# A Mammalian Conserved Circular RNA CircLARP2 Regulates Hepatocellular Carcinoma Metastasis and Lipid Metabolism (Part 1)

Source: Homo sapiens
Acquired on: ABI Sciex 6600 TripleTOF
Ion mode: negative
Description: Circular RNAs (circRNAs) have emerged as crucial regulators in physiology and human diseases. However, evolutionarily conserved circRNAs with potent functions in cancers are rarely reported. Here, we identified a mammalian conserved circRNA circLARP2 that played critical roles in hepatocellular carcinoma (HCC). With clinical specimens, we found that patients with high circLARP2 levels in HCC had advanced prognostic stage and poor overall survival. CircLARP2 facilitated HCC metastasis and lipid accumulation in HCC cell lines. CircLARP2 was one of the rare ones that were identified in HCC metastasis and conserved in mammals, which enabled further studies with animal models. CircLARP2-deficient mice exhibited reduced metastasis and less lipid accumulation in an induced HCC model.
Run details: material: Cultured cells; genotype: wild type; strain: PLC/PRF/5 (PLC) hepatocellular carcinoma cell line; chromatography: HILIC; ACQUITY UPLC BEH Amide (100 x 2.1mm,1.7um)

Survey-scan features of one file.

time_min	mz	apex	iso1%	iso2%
7.35	644.020	7.0e3	-	-
7.35	845.980	4.7e3	-	-
7.35	1032.054	3.7e3	-	-
7.35	804.454	3.3e3	-	-
7.35	691.009	3.2e3	-	-
7.35	614.080	2.0e3	-	-
7.36	441.964	5.1e3	-	-
7.36	631.067	3.4e3	-	-
7.36	608.872	2.0e3	-	-
7.36	1015.028	1.2e3	-	-
7.37	812.159	2.0e3	-	-
7.37	814.957	1.2e3	-	-
7.38	499.025	7.9e3	-	-
7.39	630.059	4.9e3	-	-
7.39	621.042	3.9e3	-	-
7.40	622.044	5.3e3	-	-
7.40	738.115	4.9e3	-	-
7.40	547.127	2.0e3	-	-
7.40	740.053	1.6e3	-	-
7.41	203.067	9.5e3	-	-
7.41	522.030	4.1e3	-	-
7.41	261.042	2.0e3	-	-
7.41	624.072	1.7e3	-	-
7.41	712.052	1.6e3	-	-
7.42	259.019	7.2e3	-	-
7.42	487.069	2.5e3	-	-
7.42	762.030	1.8e3	-	-
7.43	259.022	6.0e3	-	-
7.43	374.152	4.8e3	-	-
7.43	334.129	3.4e3	-	-
7.43	244.034	3.4e3	-	-
7.43	178.883	1.8e3	-	-
7.43	321.002	1.1e3	-	-
7.44	718.291	7.5e3	-	-
7.44	175.021	1.4e3	-	-
7.44	432.094	1.3e3	-	-
7.44	282.942	1.3e3	-	-
7.45	110.983	8.3e3	-	-
7.45	518.068	2.8e3	27	-
7.45	195.050	2.4e3	-	-
7.45	115.002	2.2e3	-	-
7.45	360.144	2.1e3	-	-
7.45	183.041	2.0e3	-	-
7.45	693.117	1.9e3	38	-
7.45	817.203	1.6e3	-	-
7.45	698.122	1.1e3	-	-
7.47	61.988	6.0e3	-	-
7.47	247.039	4.1e3	-	-
7.47	115.005	1.9e3	-	-
7.47	74.026	1.8e3	-	-
7.47	538.123	1.6e3	-	-
7.47	536.130	1.5e3	-	-
7.47	374.084	1.1e3	-	-
7.48	145.061	3.3e3	-	-
7.48	248.023	2.0e3	-	-
7.48	747.115	1.1e3	-	-
7.49	241.047	9.1e3	14	-
7.49	637.149	5.5e3	-	-
7.49	526.108	4.8e3	-	-
7.49	287.037	4.7e3	-	-
7.49	227.068	4.1e3	-	-
7.49	652.101	1.2e3	41	-
7.49	516.041	1.0e3	-	-
7.49	331.041	1.0e3	-	-
7.50	534.124	9.1e3	-	-
7.50	261.054	8.6e3	-	-
7.50	581.188	7.3e3	-	-
7.50	635.125	5.6e3	29	-
7.50	569.151	4.7e3	-	-
7.50	183.078	4.3e3	-	-
7.50	445.051	3.6e3	-	-
7.50	388.062	3.6e3	-	-
7.50	212.964	3.5e3	-	-
7.50	415.043	3.4e3	-	-
7.50	609.073	3.1e3	-	-
7.50	141.016	3.0e3	-	-
7.50	209.057	2.9e3	-	-
7.50	217.003	2.2e3	-	-
7.50	667.079	1.9e3	-	-
7.50	611.214	1.4e3	-	-
7.50	410.064	1.4e3	-	-
7.50	269.025	1.4e3	-	-
7.50	168.992	1.1e3	-	-
7.51	210.999	3.0e3	-	-
7.51	522.042	2.5e3	-	-
7.51	324.035	2.3e3	-	-
7.51	401.025	2.2e3	-	-
7.51	495.048	1.2e3	-	-
7.52	622.067	9.3e3	-	-
7.52	621.081	7.1e3	-	-
7.52	940.096	6.0e3	27	-
7.52	61.018	4.5e3	-	-
7.52	768.129	4.4e3	-	-
7.52	542.068	1.2e3	-	-
7.53	643.029	6.2e3	32	-
7.53	469.548	5.6e3	48	-
7.53	629.058	4.9e3	-	-
7.53	452.032	4.3e3	-	-
7.54	728.103	8.6e3	-	-
7.54	969.044	6.5e3	-	-
